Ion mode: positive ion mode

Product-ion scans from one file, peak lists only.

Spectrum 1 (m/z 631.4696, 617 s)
m/z,rel. int. [%]
631.470,100

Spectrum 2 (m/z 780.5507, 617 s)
m/z,rel. int. [%]
780.551,100

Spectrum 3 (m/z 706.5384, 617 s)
m/z,rel. int. [%]
184.073,100
706.538,71

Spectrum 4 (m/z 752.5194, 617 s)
m/z,rel. int. [%]
752.519,100

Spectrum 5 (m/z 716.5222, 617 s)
m/z,rel. int. [%]
716.522,100

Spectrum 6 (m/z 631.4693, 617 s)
m/z,rel. int. [%]
631.470,100

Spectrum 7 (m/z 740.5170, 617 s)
m/z,rel. int. [%]
120.966,45
164.008,48
599.494,29
697.470,40
740.513,100

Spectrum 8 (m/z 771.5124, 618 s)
m/z,rel. int. [%]
770.509,100
771.512,42

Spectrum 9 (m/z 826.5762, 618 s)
m/z,rel. int. [%]
826.577,100

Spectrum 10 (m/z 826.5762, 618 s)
m/z,rel. int. [%]
162.956,25
549.488,20
767.498,100

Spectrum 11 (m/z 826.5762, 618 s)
m/z,rel. int. [%]
162.956,25
549.487,18
767.498,100

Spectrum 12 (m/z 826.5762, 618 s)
m/z,rel. int. [%]
162.956,25
549.487,19
767.498,100
826.569,99

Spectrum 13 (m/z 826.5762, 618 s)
m/z,rel. int. [%]
549.487,38
767.497,100
826.566,94

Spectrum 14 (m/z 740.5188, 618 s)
m/z,rel. int. [%]
740.519,100

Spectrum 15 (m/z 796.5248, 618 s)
m/z,rel. int. [%]
796.525,100

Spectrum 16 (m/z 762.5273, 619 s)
m/z,rel. int. [%]
762.527,100

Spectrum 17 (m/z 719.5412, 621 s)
m/z,rel. int. [%]
718.538,100
719.541,45

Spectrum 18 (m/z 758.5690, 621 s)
m/z,rel. int. [%]
758.569,100

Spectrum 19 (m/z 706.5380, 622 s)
m/z,rel. int. [%]
706.538,100

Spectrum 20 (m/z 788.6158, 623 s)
m/z,rel. int. [%]
788.616,100

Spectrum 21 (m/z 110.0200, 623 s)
m/z,rel. int. [%]
42.034,13
68.993,6
77.999,46
87.004,100
88.004,10
89.008,5
90.008,7
98.014,6
99.013,9
110.020,92

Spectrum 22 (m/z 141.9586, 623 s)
m/z,rel. int. [%]
81.045,11
109.022,6
110.020,100
111.020,42
112.018,17
113.964,6
139.988,4
141.959,6

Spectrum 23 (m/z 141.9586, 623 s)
m/z,rel. int. [%]
59.930,45
118.967,100

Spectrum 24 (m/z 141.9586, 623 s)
m/z,rel. int. [%]
59.930,44
118.967,100

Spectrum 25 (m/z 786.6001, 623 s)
m/z,rel. int. [%]
786.600,100

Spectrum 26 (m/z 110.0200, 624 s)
m/z,rel. int. [%]
89.507,28
90.507,5
91.504,2
97.514,2
98.512,47
99.512,8
100.510,3
110.020,100

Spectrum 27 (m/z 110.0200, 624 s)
m/z,rel. int. [%]
42.034,15
77.999,48
87.004,100
99.014,5
110.020,34

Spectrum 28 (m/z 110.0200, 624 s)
m/z,rel. int. [%]
42.034,15
77.999,49
87.004,100
88.004,12
110.020,36

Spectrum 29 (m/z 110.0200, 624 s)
m/z,rel. int. [%]
42.034,16
77.999,50
87.004,100
88.004,7
99.013,4
110.020,33

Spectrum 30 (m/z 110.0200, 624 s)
m/z,rel. int. [%]
42.034,16
77.999,50
87.004,100
99.013,5
110.020,43

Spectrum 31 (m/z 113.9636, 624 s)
m/z,rel. int. [%]
109.022,6
110.020,100
111.020,60
112.018,24
113.964,7

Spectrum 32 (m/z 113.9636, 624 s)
m/z,rel. int. [%]
91.000,100

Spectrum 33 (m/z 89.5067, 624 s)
m/z,rel. int. [%]
87.004,100

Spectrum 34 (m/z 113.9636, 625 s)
m/z,rel. int. [%]
102.508,100

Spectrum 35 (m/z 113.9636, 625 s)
m/z,rel. int. [%]
102.509,100

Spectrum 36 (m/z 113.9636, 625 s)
m/z,rel. int. [%]
113.517,100
114.091,95

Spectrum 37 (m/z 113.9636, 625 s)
m/z,rel. int. [%]
113.517,98
114.091,100

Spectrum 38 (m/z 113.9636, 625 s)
m/z,rel. int. [%]
113.517,100

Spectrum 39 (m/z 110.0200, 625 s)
m/z,rel. int. [%]
42.034,14
68.993,6
77.999,48
87.004,100
88.004,12
89.008,5
90.008,8
98.014,6
99.013,9
110.020,89

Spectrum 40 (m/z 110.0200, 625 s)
m/z,rel. int. [%]
42.034,12
68.993,5
77.999,43
87.004,100
88.004,5
90.008,7
98.014,5
99.013,9
110.020,93
